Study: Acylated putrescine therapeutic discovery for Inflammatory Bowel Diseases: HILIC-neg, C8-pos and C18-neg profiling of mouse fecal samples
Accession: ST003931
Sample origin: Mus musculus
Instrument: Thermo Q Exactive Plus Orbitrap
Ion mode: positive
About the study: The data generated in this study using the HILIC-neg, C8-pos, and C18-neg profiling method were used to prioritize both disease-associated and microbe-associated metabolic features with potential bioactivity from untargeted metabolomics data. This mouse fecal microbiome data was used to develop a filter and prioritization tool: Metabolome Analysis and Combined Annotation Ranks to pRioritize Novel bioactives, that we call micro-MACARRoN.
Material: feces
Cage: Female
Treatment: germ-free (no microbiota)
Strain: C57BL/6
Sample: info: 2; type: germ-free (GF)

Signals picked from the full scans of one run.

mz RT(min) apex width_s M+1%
449.154 0.36 9.5e5 14 -
450.157 0.53 2.2e5 14 -
297.107 0.56 5.1e5 2 16
294.167 0.56 4.4e5 2 13
364.121 0.57 4.8e5 2 16
626.241 0.57 2.6e5 4 -
298.187 0.57 2.2e5 2 -
380.095 0.57 2.1e5 2 -
415.151 0.57 2.1e5 2 -
357.249 0.57 1.2e6 3 17
319.150 0.57 9.4e5 2 13
364.100 0.57 6.6e5 2 -
319.162 0.57 4.8e5 6 10
309.166 0.57 4.6e5 7 -
372.235 0.57 2.9e5 1 -
246.181 0.57 2.8e5 5 12
346.090 0.58 9.8e5 2 -
303.155 0.58 9.5e5 2 16
244.140 0.58 8.1e5 2 9
333.165 0.58 6.7e5 2 14
262.069 0.58 5.1e5 1 -
236.079 0.58 3.7e5 2 -
332.132 0.58 2.9e5 2 -
301.139 0.58 2.1e5 4 -
220.105 0.58 8.8e5 2 10
252.045 0.58 7.5e5 3 11
226.951 0.58 5.1e5 2 -
363.176 0.58 2.9e5 2 -
240.967 0.58 2.2e5 1 -
246.095 0.59 1.3e6 2 10
328.079 0.59 1.0e6 2 13
225.124 0.59 7.3e5 9 11
255.134 0.59 7.0e5 9 -
282.120 0.59 6.6e5 6 -
296.066 0.59 5.5e5 2 -
258.156 0.59 4.8e5 2 -
846.309 0.59 4.7e5 5 33
299.121 0.59 3.5e5 2 -
507.130 0.59 3.4e5 2 -
225.132 0.59 3.1e5 2 -
287.117 0.59 2.9e5 6 -
474.158 0.59 2.4e5 2 -
287.160 0.59 2.3e5 5 -
433.093 0.59 2.2e5 2 -
616.256 0.59 2.1e5 3 26
228.146 0.59 8.9e5 2 -
227.079 0.59 7.3e5 2 12
851.264 0.59 5.0e5 3 41
266.054 0.59 4.6e5 2 -
282.049 0.59 2.9e5 2 -
705.185 0.59 2.9e5 3 -
236.149 0.60 1.2e6 5 11
266.075 0.60 9.8e5 2 -
505.177 0.60 8.5e5 5 23
363.069 0.60 6.7e5 4 -
509.148 0.60 5.9e5 5 23
255.108 0.60 4.7e5 5 -
487.166 0.60 4.3e5 3 -
267.108 0.60 3.5e5 6 -
307.101 0.60 2.8e5 3 -
313.137 0.60 2.8e5 2 -
343.090 0.60 2.7e5 1 -
622.199 0.60 2.6e5 1 -
492.193 0.60 2.5e5 4 -
460.146 0.60 2.5e5 1 -
408.159 0.60 2.2e5 1 -
314.121 0.60 2.1e5 3 -
389.192 0.60 1.0e6 5 20
585.118 0.60 1.0e6 2 22
447.159 0.60 8.7e5 3 21
437.127 0.60 8.5e5 5 16
417.160 0.60 6.9e5 5 16
244.079 0.60 5.9e5 5 -
301.151 0.60 5.3e5 6 -
335.095 0.60 4.7e5 5 -
239.139 0.60 4.0e5 6 -
497.148 0.60 3.9e5 3 -
289.092 0.60 2.9e5 5 -
337.110 0.60 2.7e5 2 -
258.131 0.60 2.7e5 3 -
308.134 0.60 2.6e5 7 -
288.107 0.60 2.5e5 7 -
242.102 0.60 2.5e5 7 -
504.179 0.60 2.5e5 2 -
446.152 0.60 2.5e5 5 -
624.235 0.60 2.3e5 3 -
423.064 0.60 2.2e5 2 -
569.169 0.60 2.2e5 4 -
496.176 0.60 2.1e5 1 -
356.218 0.61 1.1e6 6 19
305.085 0.61 8.7e5 5 -
354.203 0.61 7.2e5 5 -
373.197 0.61 4.0e5 6 -
246.134 0.61 4.0e5 6 -
361.172 0.61 3.6e5 9 -
327.096 0.61 3.3e5 5 -
371.182 0.61 3.3e5 6 -
272.113 0.61 3.3e5 6 -
312.124 0.61 3.0e5 4 -
271.165 0.61 2.5e5 5 -
244.130 0.61 2.5e5 7 -
264.095 0.61 2.1e5 4 -
264.144 0.61 1.1e6 5 17
330.155 0.61 4.9e5 5 -
253.155 0.61 3.4e5 7 -
290.124 0.61 3.3e5 5 -
359.181 0.61 2.8e5 6 -
327.155 0.61 2.4e5 10 -
314.084 0.61 2.1e5 5 -
234.098 0.61 2.1e5 5 -
314.160 0.61 2.0e5 5 -
235.119 0.61 1.2e6 5 16
267.134 0.61 1.0e6 5 15
266.186 0.61 7.1e5 4 17
305.134 0.61 6.5e5 5 -
375.192 0.61 6.3e5 8 -
313.176 0.61 3.7e5 5 -
620.240 0.61 3.4e5 4 -
283.165 0.61 2.6e5 6 -
270.181 0.61 2.3e5 4 -
257.150 0.61 2.2e5 5 -
289.140 0.62 1.0e6 7 -
342.140 0.62 8.9e5 6 12
269.150 0.62 5.3e5 5 -
281.186 0.62 4.6e5 5 -
284.197 0.62 4.5e5 7 -
342.155 0.62 4.4e5 6 -
274.140 0.62 3.9e5 8 -
299.160 0.62 3.9e5 5 -
287.143 0.62 3.9e5 5 -
353.171 0.62 3.8e5 8 -
259.129 0.62 2.9e5 8 -
303.119 0.62 2.7e5 5 -
320.097 0.62 2.6e5 4 -
509.276 0.62 2.6e5 9 -
246.113 0.62 2.5e5 2 -
391.186 0.62 2.1e5 7 -
283.140 0.62 2.1e5 5 -
539.323 0.62 7.7e5 3 34
256.177 0.62 6.5e5 5 -
291.070 0.62 5.1e5 5 -
320.172 0.62 4.8e5 4 -
274.092 0.62 4.2e5 5 -
275.075 0.62 3.4e5 4 -
460.221 0.62 3.2e5 3 -
334.176 0.62 3.1e5 5 -
324.145 0.62 2.7e5 8 -
267.059 0.62 2.6e5 5 -
251.139 0.62 2.6e5 8 -
343.187 0.62 2.3e5 7 -
291.134 0.63 8.4e5 5 24
354.155 0.63 8.3e5 5 -
511.292 0.63 5.2e5 5 33
226.155 0.63 5.2e5 5 -
393.169 0.63 3.7e5 4 -
655.334 0.63 3.6e5 3 41
337.176 0.63 3.0e5 8 -
271.129 0.63 2.4e5 9 -
305.149 0.63 2.4e5 9 -
398.229 0.63 9.9e5 5 -
300.144 0.63 7.4e5 5 -
333.145 0.63 5.4e5 5 -
224.113 0.63 4.3e5 6 -
252.084 0.63 3.5e5 4 -
334.093 0.63 3.4e5 5 -
375.213 0.63 3.4e5 5 -
294.181 0.63 3.1e5 7 -
347.160 0.63 3.0e5 8 -
293.150 0.63 2.9e5 7 -
285.145 0.63 2.9e5 7 -
276.159 0.63 2.5e5 3 -
291.164 0.63 2.5e5 3 -
341.171 0.63 2.5e5 5 -
307.044 0.63 2.5e5 4 -
315.171 0.63 2.4e5 3 -
299.128 0.63 2.4e5 4 -
230.139 0.63 2.2e5 4 -
265.191 0.63 2.1e5 8 -
234.085 0.63 2.1e5 3 -
360.166 0.64 2.7e5 8 -
304.166 0.64 2.6e5 8 -
259.079 0.64 2.4e5 4 -
432.172 0.64 2.1e5 5 -
253.118 0.64 2.1e5 7 -
259.113 0.64 2.1e5 5 -
242.158 0.64 5.7e5 4 -
271.140 0.64 4.9e5 7 -
269.113 0.64 2.8e5 7 -
359.316 0.64 2.2e5 21 -
224.092 0.64 2.1e5 5 -
238.107 0.65 2.0e5 5 -
271.122 0.65 1.1e6 4 -
273.145 0.65 3.9e5 7 -
319.129 0.65 6.8e5 5 17
295.127 0.65 6.2e5 5 -
268.118 0.65 4.7e5 7 -
286.069 0.65 3.1e5 4 -
294.101 0.65 2.9e5 7 -
309.145 0.65 2.8e5 8 -
248.101 0.66 3.6e5 3 -
